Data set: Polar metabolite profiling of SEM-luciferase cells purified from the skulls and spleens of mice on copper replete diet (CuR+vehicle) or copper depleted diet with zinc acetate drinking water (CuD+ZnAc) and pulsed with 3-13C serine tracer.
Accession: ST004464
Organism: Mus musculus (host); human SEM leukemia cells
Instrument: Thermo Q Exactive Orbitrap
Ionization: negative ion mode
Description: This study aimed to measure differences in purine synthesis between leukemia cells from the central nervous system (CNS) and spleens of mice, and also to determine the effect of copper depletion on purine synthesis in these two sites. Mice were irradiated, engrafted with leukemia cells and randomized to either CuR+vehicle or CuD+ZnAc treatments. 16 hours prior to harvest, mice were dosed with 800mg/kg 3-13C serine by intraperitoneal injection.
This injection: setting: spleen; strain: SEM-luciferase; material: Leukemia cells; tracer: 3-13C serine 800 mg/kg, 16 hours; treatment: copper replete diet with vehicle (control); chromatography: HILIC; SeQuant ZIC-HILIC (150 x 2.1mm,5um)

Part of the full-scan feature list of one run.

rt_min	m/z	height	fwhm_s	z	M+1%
8.68	329.031	2.4e6	14	-	-
8.68	848.190	1.7e6	8	-	-
8.68	732.141	1.4e6	9	-	-
8.68	359.095	9.3e5	15	-	-
8.70	460.107	3.7e6	10	-	-
8.70	672.154	3.3e6	9	-	-
8.70	690.175	2.8e6	16	1	46
8.70	893.226	2.3e6	13	-	-
8.70	409.100	1.9e6	17	-	-
8.70	261.062	1.6e6	18	-	-
8.70	125.007	9.4e5	13	-	-
8.72	164.012	3.8e6	14	-	-
8.72	152.060	2.3e6	14	-	-
8.72	321.048	2.2e6	24	-	-
8.72	247.046	1.5e6	18	-	-
8.72	353.010	1.1e6	6	-	-
8.72	278.048	8.7e5	10	-	-
8.73	146.095	2.6e6	7	-	-
8.73	146.000	2.0e6	10	-	-
8.73	392.087	1.0e6	13	-	-
8.75	168.028	3.1e6	14	-	-
8.75	323.063	2.9e6	30	-	-
8.75	688.215	2.8e6	8	-	-
8.75	717.194	2.8e6	11	-	-
8.75	257.091	1.8e6	8	-	-
8.75	673.155	1.4e6	9	-	-
8.75	704.145	1.2e6	9	-	-
8.75	297.154	1.1e6	149	-	-
8.75	426.940	1.1e6	11	-	-
8.75	242.080	1.1e6	11	-	-
8.75	220.033	1.0e6	10	-	-
8.75	643.176	9.7e5	7	-	-
8.75	729.197	9.1e5	8	-	-
8.75	383.085	8.8e5	7	-	-
8.75	140.983	7.8e5	13	-	-
8.77	78.959	2.7e6	8	-	-
8.77	307.074	2.5e6	14	-	-
8.77	528.109	2.4e6	11	-	-
8.77	496.120	2.3e6	10	-	-
8.77	273.093	1.8e6	15	-	-
8.77	546.128	1.7e6	10	-	-
8.77	161.010	1.4e6	25	-	-
8.77	756.219	1.2e6	7	-	-
8.77	128.031	1.0e6	10	-	-
8.77	932.248	9.1e5	5	-	-
8.77	280.037	7.9e5	7	-	-
8.77	522.130	7.4e5	7	-	-
8.79	305.052	3.1e6	14	-	-
8.79	218.036	2.6e6	15	-	-
8.79	185.970	2.5e6	24	-	-
8.79	159.030	2.4e6	47	-	-
8.79	98.967	1.8e6	70	-	-
8.79	213.017	1.4e6	10	-	-
8.79	550.119	1.0e6	10	-	-
8.79	612.174	9.0e5	8	-	-
8.79	140.012	5.9e5	8	-	-
8.81	412.064	2.3e6	13	-	-
8.81	749.184	2.2e6	13	-	-
8.81	267.073	1.7e6	13	-	-
8.81	385.127	1.7e6	10	-	-
8.81	514.139	1.3e6	15	-	-
8.81	114.056	1.3e6	21	-	-
8.81	225.065	1.2e6	18	-	-
8.81	154.063	9.5e5	10	-	-
8.81	117.008	8.8e5	8	-	-
8.81	169.014	7.3e5	18	-	-
8.81	293.052	6.6e5	14	-	-
8.83	535.028	3.1e6	30	-	-
8.83	429.106	2.1e6	7	-	-
8.83	227.961	1.9e6	22	-	-
8.83	229.959	1.7e6	23	-	-
8.83	350.074	1.3e6	10	-	-
8.83	259.978	1.1e6	15	-	-
8.83	121.041	9.7e5	24	-	-
8.83	544.169	9.0e5	6	-	-
8.83	350.976	8.7e5	42	-	-
8.83	353.054	7.5e5	15	-	-
8.83	169.047	7.3e5	8	-	-
8.83	154.981	5.7e5	13	-	-
8.85	491.130	4.4e6	10	1	22
8.85	130.051	2.0e6	13	-	-
8.85	122.985	1.7e6	14	-	-
8.85	301.066	1.6e6	8	-	-
8.85	278.999	8.3e5	18	-	-
8.85	116.036	5.3e5	11	-	-
8.87	315.097	3.4e6	9	-	-
8.87	330.045	3.2e6	10	1	20
8.87	137.041	3.0e6	14	-	-
8.87	174.961	2.1e6	10	-	-
8.87	152.012	1.3e6	15	-	-
8.87	863.161	1.2e6	7	-	-
8.87	306.050	1.1e6	19	-	-
8.87	156.031	6.9e5	6	-	-
8.87	123.902	6.6e5	11	-	-
8.89	308.063	3.6e6	11	-	-
8.89	401.017	2.3e6	16	-	-
8.89	142.051	1.8e6	29	-	-
8.89	133.028	1.0e6	13	-	-
8.89	254.079	6.3e5	17	-	-
8.89	226.997	6.0e5	10	-	-
8.91	718.116	3.9e6	11	1	33
8.91	154.012	1.6e6	10	-	-
8.91	198.986	1.5e6	45	-	-
8.91	376.043	1.5e6	24	-	-
8.91	357.156	1.2e6	13	-	-
8.91	116.072	1.0e6	17	-	-
8.91	817.119	9.7e5	11	-	-
8.91	76.237	5.1e5	5	-	-
8.91	100.004	3.7e5	15	-	-
8.93	628.073	4.2e6	11	1	35
8.93	114.020	3.2e6	13	-	-
8.93	862.160	2.7e6	13	-	-
8.93	260.072	2.5e6	14	-	-
8.93	835.140	2.5e6	13	1	47
8.93	476.082	2.2e6	8	-	-
8.93	570.999	1.8e6	30	-	-
8.93	343.092	1.4e6	13	-	-
8.93	175.044	1.4e6	7	-	-
8.93	272.055	1.3e6	9	-	-
8.93	201.022	1.2e6	14	-	-
8.93	508.056	1.2e6	10	-	-
8.93	105.997	1.1e6	14	-	-
8.93	270.074	9.5e5	13	-	-
8.93	864.160	7.6e5	6	-	-
8.93	364.992	6.9e5	10	-	-
8.93	157.062	6.8e5	13	-	-
8.93	901.185	6.5e5	9	-	-
8.93	143.047	5.6e5	21	-	-
8.94	197.057	3.8e6	16	1	16
8.94	197.979	2.3e6	21	-	-
8.94	287.051	1.7e6	8	-	-
8.94	179.046	1.4e6	17	-	-
8.94	461.076	9.6e5	23	-	-
8.94	606.157	8.9e5	17	-	-
8.94	183.971	8.5e5	21	-	-
8.94	335.063	6.7e5	16	-	-
8.94	76.238	6.4e5	8	-	-
8.94	178.993	5.6e5	87	-	-
8.94	109.041	5.6e5	10	-	-
8.94	166.015	4.4e5	7	-	-
8.96	226.084	3.5e6	14	-	-
8.96	197.977	2.2e6	17	-	-
8.96	459.066	1.1e6	13	-	-
8.96	153.067	1.1e6	13	-	-
8.96	804.116	1.0e6	11	-	-
8.96	214.084	8.3e5	16	-	-
8.96	128.031	7.3e5	6	-	-
8.96	501.218	5.3e5	10	-	-
8.96	201.041	4.3e5	9	-	-
8.98	108.004	8.8e5	32	-	-
8.98	355.089	6.6e5	10	-	-
8.98	97.041	5.5e5	16	-	-
8.98	127.052	4.7e5	17	-	-
9.00	304.080	2.6e6	14	-	-
9.00	160.008	1.7e6	14	-	-
9.00	154.006	1.5e6	14	-	-
9.00	342.558	1.1e6	16	-	-
9.00	169.062	9.0e5	14	-	-
9.00	126.020	6.3e5	18	-	-
9.00	76.017	6.3e5	18	-	-
9.00	182.094	4.5e5	9	-	-
9.00	145.051	4.4e5	78	-	-
9.02	304.047	3.6e6	14	-	-
9.02	153.991	3.1e6	15	-	-
9.02	152.989	3.0e6	107	-	-
9.02	503.017	2.7e6	13	-	-
9.02	105.019	2.5e6	26	-	-
9.02	286.051	2.1e6	17	-	-
9.02	386.064	2.1e6	14	-	-
9.02	858.141	1.8e6	10	1	37
9.02	153.992	1.6e6	11	-	-
9.02	503.025	1.6e6	8	-	-
9.02	259.985	1.4e6	38	-	-
9.02	151.994	1.2e6	19	-	-
9.02	530.106	1.2e6	13	-	-
9.02	453.090	1.1e6	15	-	-
9.02	205.529	1.1e6	11	-	-
9.02	154.994	1.1e6	19	-	-
9.02	472.064	1.1e6	11	-	-
9.02	205.036	8.6e5	11	-	-
9.02	228.052	7.5e5	15	-	-
9.02	125.766	7.2e5	15	-	-
9.02	135.987	7.2e5	14	-	-
9.04	252.022	2.1e6	17	2	45
9.04	197.980	1.9e6	27	-	-
9.04	857.066	1.7e6	10	-	-
9.04	203.050	1.1e6	18	-	-
9.04	861.061	8.9e5	9	-	-
9.04	346.103	8.5e5	9	-	-
9.04	153.946	7.3e5	14	-	-
9.04	142.981	6.0e5	13	-	-
9.06	503.086	3.3e6	14	-	-
9.06	78.959	2.7e6	9	-	-
9.06	697.055	1.5e6	13	-	-
9.06	859.063	1.4e6	10	-	-
9.06	326.027	1.1e6	9	-	-
9.06	318.061	8.1e5	9	-	-
9.06	526.087	7.9e5	9	-	-
9.06	369.022	7.9e5	14	-	-
9.06	365.003	7.7e5	11	-	-
